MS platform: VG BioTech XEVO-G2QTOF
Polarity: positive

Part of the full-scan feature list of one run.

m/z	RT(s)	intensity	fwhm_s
737.088	255	3.3e2	2
209.046	255	3.2e2	2
987.203	255	3.2e2	2
681.166	255	5.6e2	1
436.034	255	4.0e2	2
391.066	255	3.9e2	3
386.145	255	6.0e2	3
1183.294	255	5.3e2	1
326.057	255	3.5e2	2
633.103	255	3.0e2	1
680.155	255	5.5e2	1
734.078	255	3.4e2	2
503.119	255	2.9e2	2
395.013	255	2.8e2	2
435.028	255	2.7e2	1
1074.158	256	5.3e2	3
275.059	256	2.9e2	1
680.142	256	2.7e2	2
383.118	256	6.6e2	2
275.053	256	3.3e2	1
373.074	256	2.9e2	1
1415.265	256	4.0e2	1
703.151	256	3.7e2	1
412.015	256	3.1e2	1
231.973	256	3.1e2	1
381.038	256	2.7e2	2
649.126	256	6.1e2	3
110.022	256	4.6e2	1
413.020	256	2.8e2	2
331.113	257	5.2e2	1
470.197	257	3.6e2	1
342.083	257	3.0e2	1
373.080	257	2.8e2	1
147.044	257	6.0e2	3
1076.156	257	2.8e2	1
391.074	257	2.7e2	1
240.094	257	2.7e2	1
649.132	257	5.6e2	1
441.141	257	4.3e2	2
719.132	257	3.8e2	1
513.093	257	3.1e2	1
182.984	257	2.8e2	1
513.102	257	4.9e2	4
441.134	257	6.0e2	1
734.085	257	3.6e2	1
450.200	257	3.5e2	1
698.183	257	3.4e2	1
229.979	257	3.0e2	1
436.028	257	4.2e2	1
425.160	257	3.7e2	2
179.068	257	3.7e2	2
574.279	257	3.4e2	1
176.041	258	3.2e2	1
573.269	258	5.0e2	2
325.103	258	3.6e2	1
435.026	258	2.9e2	1
209.042	258	2.8e2	1
229.976	258	4.7e2	2
331.121	258	3.9e2	2
279.093	258	3.2e2	2
518.140	258	3.4e2	2
473.200	258	3.0e2	1
207.136	258	6.0e2	2
391.063	258	3.4e2	2
169.976	258	3.3e2	1
517.144	258	5.3e2	2
470.182	258	4.3e2	5
207.139	258	4.5e2	4
130.969	258	2.9e2	1
1181.307	259	6.6e2	2
648.115	259	6.4e2	1
176.041	259	4.0e2	1
355.061	259	2.9e2	2
323.079	259	2.9e2	1
380.046	259	6.0e2	1
209.044	259	3.5e2	1
336.158	259	2.9e2	1
363.064	259	5.5e2	2
182.190	259	2.9e2	1
698.195	259	4.5e2	2
436.030	259	6.2e2	2
698.186	259	3.8e2	2
737.088	259	2.9e2	1
380.041	259	5.0e2	1
381.040	259	3.8e2	3
169.977	259	2.8e2	0
381.045	259	4.5e2	2
518.131	260	3.7e2	1
545.134	260	3.6e2	2
147.046	260	3.2e2	1
719.118	260	5.7e2	2
163.038	260	3.2e2	2
734.070	260	5.5e2	2
342.089	260	3.1e2	1
395.007	260	5.9e2	3
372.130	260	5.6e2	3
339.107	260	3.8e2	1
736.092	260	3.3e2	1
648.144	261	6.4e2	1
326.058	261	2.9e2	1
734.088	261	2.7e2	1
112.018	261	3.4e2	1
209.074	261	3.4e2	1
331.119	261	4.1e2	2
279.097	262	2.9e2	1
513.108	262	3.1e2	1
128.950	262	2.8e2	2
141.958	262	3.6e2	3
182.984	262	3.3e2	1
383.114	263	3.4e2	1
339.070	263	4.6e2	1
679.144	263	2.8e2	2
199.987	263	2.7e2	2
358.120	263	3.8e2	1
236.170	263	3.1e2	1
339.078	263	3.1e2	1
331.118	263	3.0e2	2
141.961	263	3.2e2	1
251.186	263	3.2e2	2
182.986	263	2.9e2	2
517.146	264	3.0e2	1
341.079	264	2.8e2	1
339.074	264	3.2e2	1
648.136	264	6.0e2	1
339.109	264	2.9e2	1
679.151	264	3.5e2	1
279.097	264	3.1e2	1
383.108	265	3.3e2	1
339.070	265	3.1e2	1
649.128	265	3.8e2	1
141.959	265	3.6e2	1
154.991	265	3.3e2	2
648.124	265	5.9e2	3
158.003	265	4.1e2	6
335.059	266	2.9e2	1
469.175	266	3.1e2	1
335.056	266	4.0e2	1
517.139	267	3.9e2	1
648.136	267	4.0e2	2
317.049	267	5.9e2	2
469.181	267	4.0e2	2
113.963	267	3.1e2	0
559.200	268	6.4e2	2
127.039	268	2.8e2	3
209.154	268	3.4e2	1
133.100	268	4.0e2	1
178.038	268	2.9e2	1
340.080	268	4.9e2	3
541.193	268	3.7e2	2
231.050	268	3.0e2	1
597.159	268	3.7e2	1
182.084	269	4.1e2	2
648.130	269	3.2e2	2
199.988	269	3.4e2	2
182.079	269	3.5e2	1
171.992	269	3.4e2	1
317.050	269	2.7e2	1
141.959	270	4.8e2	1
112.018	270	3.7e2	3
182.985	270	3.2e2	3
231.047	270	2.7e2	1
209.156	270	2.8e2	1
191.147	271	4.1e2	1
159.965	271	3.1e2	2
171.992	271	2.8e2	2
237.114	271	3.6e2	1
517.138	271	2.9e2	1
209.153	271	3.8e2	2
171.997	272	3.4e2	2
747.321	272	3.1e2	1
472.163	272	4.9e2	2
141.959	272	4.0e2	2
158.003	272	4.3e2	3
231.049	272	3.3e2	1
112.021	273	4.8e2	1
112.018	273	3.9e2	3
176.110	273	5.3e2	2
236.167	274	2.9e2	1
393.212	274	2.9e2	2
425.156	274	2.8e2	2
171.149	275	3.0e2	1
199.991	275	3.0e2	2
207.139	275	5.3e2	2
128.951	275	3.1e2	2
207.064	275	5.5e2	1
141.962	276	3.0e2	1
279.094	276	2.7e2	1
207.067	276	6.2e2	1
171.993	276	3.4e2	2
317.046	276	2.8e2	2
543.213	276	3.3e2	1
171.147	276	2.8e2	1
578.241	277	3.5e2	2
169.976	277	2.7e2	1
335.056	277	4.2e2	1
227.164	277	2.9e2	1
161.097	277	2.7e2	3
207.066	277	4.7e2	1
158.006	277	3.3e2	1
409.163	278	3.4e2	1
561.217	278	2.8e2	1
113.963	278	2.7e2	1
335.063	278	5.7e2	3
127.041	278	3.2e2	1
137.095	278	3.3e2	1
210.158	278	2.9e2	2
409.168	278	2.7e2	2
388.161	278	5.2e2	1
416.262	278	2.9e2	1
409.090	278	3.8e2	2
192.145	279	3.1e2	1
237.111	279	2.9e2	1
502.176	279	3.7e2	1
161.094	279	2.8e2	2
158.006	279	3.2e2	1
502.168	279	6.3e2	1
207.102	279	4.5e2	3
171.993	280	3.2e2	0
576.183	280	5.6e2	1
182.983	280	3.2e2	3
222.096	280	4.1e2	1
466.095	281	4.1e2	1
592.177	281	3.7e2	1
199.986	281	3.2e2	1
154.989	281	3.4e2	1
384.148	281	2.8e2	1
130.965	281	4.9e2	1
182.985	281	3.5e2	1
171.147	281	3.2e2	1
199.989	281	2.8e2	1
112.017	281	5.2e2	2
238.096	281	2.7e2	1
158.003	281	4.2e2	1
559.193	282	3.4e2	1
541.189	282	5.4e2	2
192.065	282	5.2e2	1
576.176	282	6.2e2	1
141.959	283	5.7e2	1
222.103	283	2.9e2	1
199.989	283	2.9e2	1
182.986	284	5.0e2	2
236.165	284	3.6e2	1
141.958	284	5.8e2	2
205.121	284	2.8e2	0
169.977	284	2.7e2	3
158.001	285	4.8e2	1
171.148	285	2.8e2	1
647.133	285	3.9e2	1
236.167	285	3.2e2	0
205.122	285	3.1e2	1
128.952	286	3.7e2	3
647.113	286	4.0e2	1
171.152	286	3.3e2	1
207.064	287	4.1e2	1
236.167	287	3.9e2	2
171.992	287	3.4e2	2
112.019	287	3.4e2	1
647.120	287	3.9e2	1
113.963	287	3.0e2	3
182.987	288	3.6e2	5
154.990	288	3.3e2	2
112.019	289	4.3e2	1
184.987	289	2.9e2	1
236.166	289	3.4e2	1
128.950	290	4.2e2	6
159.966	290	2.9e2	2
112.017	291	4.9e2	1
647.128	291	2.7e2	1
191.106	291	3.3e2	1
209.120	292	3.1e2	1
191.109	292	3.1e2	1
199.988	292	3.1e2	2
163.113	292	2.9e2	2
182.986	293	3.8e2	2
184.986	293	2.7e2	1
647.134	293	2.9e2	1
199.990	293	3.2e2	2
158.002	294	4.7e2	1
141.956	294	3.5e2	1
159.962	294	3.1e2	1
171.993	295	3.6e2	1
370.123	295	4.0e2	1
128.949	295	3.6e2	1
169.977	295	3.6e2	2
647.117	295	3.4e2	2
175.118	295	2.7e2	1
747.325	296	3.0e2	2
154.990	296	2.9e2	2
351.106	296	4.9e2	2
794.329	296	2.7e2	1
141.959	296	4.0e2	4
649.284	296	3.7e2	2
647.123	296	3.1e2	2
191.143	296	4.6e2	1
199.987	296	3.0e2	1
335.061	296	4.7e2	1
793.327	296	3.6e2	2
113.963	297	3.2e2	2
809.308	297	3.7e2	1
317.049	297	3.6e2	1
209.154	297	5.4e2	2
809.334	297	2.9e2	1
370.117	298	3.8e2	1
202.120	298	2.7e2	2
182.985	298	4.4e2	3
236.168	298	3.7e2	1
457.208	298	3.8e2	3
199.987	298	3.6e2	1
128.951	298	3.0e2	3
199.990	298	3.6e2	2
130.967	300	6.6e2	4
171.990	301	2.8e2	3
199.989	302	4.6e2	1
171.149	302	3.7e2	0
458.211	302	2.8e2	1
207.067	302	2.9e2	1
154.993	302	3.3e2	2
182.982	302	3.2e2	1
421.185	302	4.8e2	2
159.963	302	3.2e2	3
209.153	302	3.4e2	2
133.101	303	4.2e2	3
113.963	303	3.9e2	1
510.120	303	3.8e2	1
207.160	303	6.2e2	3
128.950	303	3.6e2	5
335.062	303	3.3e2	1
154.989	303	3.1e2	1
130.966	304	6.7e2	3
141.959	304	4.1e2	1
199.984	304	3.3e2	1
182.989	304	4.1e2	2
169.975	304	2.9e2	1
191.141	305	3.3e2	1
158.000	305	3.6e2	1
207.139	305	3.8e2	3
287.137	306	2.8e2	1
635.264	306	5.7e2	3
512.202	306	2.8e2	2
225.150	306	5.6e2	3
620.272	306	4.1e2	0
573.265	307	5.6e2	2
199.987	308	3.1e2	5
635.273	308	6.0e2	2
171.993	308	4.5e2	6
159.965	308	3.8e2	3
154.991	309	3.1e2	1
169.977	309	3.0e2	5
182.985	309	3.6e2	2
113.962	310	3.4e2	1
171.150	310	5.2e2	2
130.008	310	2.9e2	1
325.113	311	4.2e2	1
154.989	311	2.8e2	1
112.018	311	6.6e2	2
171.146	311	3.7e2	0
159.964	311	2.8e2	1
182.986	311	4.5e2	1
199.988	312	3.4e2	1
207.066	312	2.9e2	7
159.966	312	2.8e2	3
191.142	313	5.3e2	1
205.123	313	3.1e2	1
191.145	313	5.4e2	2
171.151	313	3.5e2	1
182.986	314	3.4e2	2
159.963	314	3.4e2	2
128.951	314	3.7e2	2
199.987	314	3.4e2	1
159.967	315	3.3e2	1
175.148	315	3.6e2	1
171.995	315	5.0e2	0
184.984	315	4.5e2	1
182.986	315	3.8e2	1
141.959	316	4.8e2	12
154.991	316	3.9e2	2
128.950	316	4.5e2	2
171.150	316	3.3e2	2
159.966	316	3.2e2	3
113.963	316	3.1e2	3
336.107	316	3.6e2	1
110.522	316	2.9e2	2
128.953	316	4.1e2	0
323.261	317	4.7e2	1
171.993	317	3.3e2	1
207.064	317	3.4e2	1
182.985	317	4.1e2	1
575.178	318	4.1e2	2
252.109	318	3.8e2	2
171.994	318	3.4e2	1
823.338	318	4.1e2	1
503.325	318	3.5e2	1
451.080	318	3.4e2	1
138.128	318	4.5e2	2
138.126	319	4.5e2	1
575.170	319	3.5e2	2
207.067	319	5.1e2	3
182.987	319	4.0e2	1
398.167	319	5.8e2	2
154.991	319	4.0e2	1
